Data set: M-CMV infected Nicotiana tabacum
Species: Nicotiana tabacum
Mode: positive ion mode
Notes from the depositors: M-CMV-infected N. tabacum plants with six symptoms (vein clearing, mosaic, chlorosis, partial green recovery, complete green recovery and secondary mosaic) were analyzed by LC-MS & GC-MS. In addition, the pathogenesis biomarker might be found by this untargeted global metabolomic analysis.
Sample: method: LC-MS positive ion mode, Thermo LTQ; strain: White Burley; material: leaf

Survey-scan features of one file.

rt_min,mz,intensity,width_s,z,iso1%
2.27,686.3,1.4e4,2,1,23
2.27,292.7,1.2e4,3,-,-
2.27,290.2,1.2e4,4,-,-
2.27,414.2,3.7e4,2,1,26
2.27,294.2,2.0e4,6,-,-
2.27,746.2,1.4e4,3,-,-
2.27,413.3,1.2e4,4,-,-
2.28,227.1,2.3e4,3,-,-
2.28,409.1,1.8e4,2,-,-
2.28,385.2,1.8e4,1,-,-
2.29,152.1,5.3e4,5,-,-
2.29,117.0,1.8e4,20,-,-
2.29,235.9,1.4e4,5,-,-
2.29,276.3,1.4e4,3,-,-
2.30,284.1,4.3e4,2,-,-
2.30,267.3,1.8e4,2,-,-
2.30,289.1,1.7e4,3,-,-
2.30,293.2,1.5e4,2,-,-
2.30,390.5,1.4e4,2,-,-
2.30,338.2,3.7e4,2,1,35
2.30,342.2,2.5e4,2,1,35
2.30,222.1,1.7e4,3,-,-
2.30,121.0,1.3e4,20,-,-
2.31,192.1,2.2e4,3,-,-
2.31,255.4,1.7e4,2,-,-
2.31,356.1,1.4e4,2,1,35
2.32,80.2,1.5e4,4,-,-
2.32,274.2,1.4e4,2,-,-
2.32,82.3,1.4e4,3,-,-
2.32,241.2,1.1e4,21,-,-
2.32,144.1,1.7e4,40,-,-
2.32,456.4,1.6e4,2,-,-
2.33,442.1,6.1e4,2,1,13
2.34,550.4,4.0e4,3,1,23
2.35,386.4,6.3e4,3,-,-
2.35,177.1,1.4e4,7,-,-
2.35,383.3,1.3e4,2,-,-
2.36,352.0,4.7e4,2,1,20
2.36,473.2,4.5e4,2,1,40
2.36,599.6,4.5e4,1,1,41
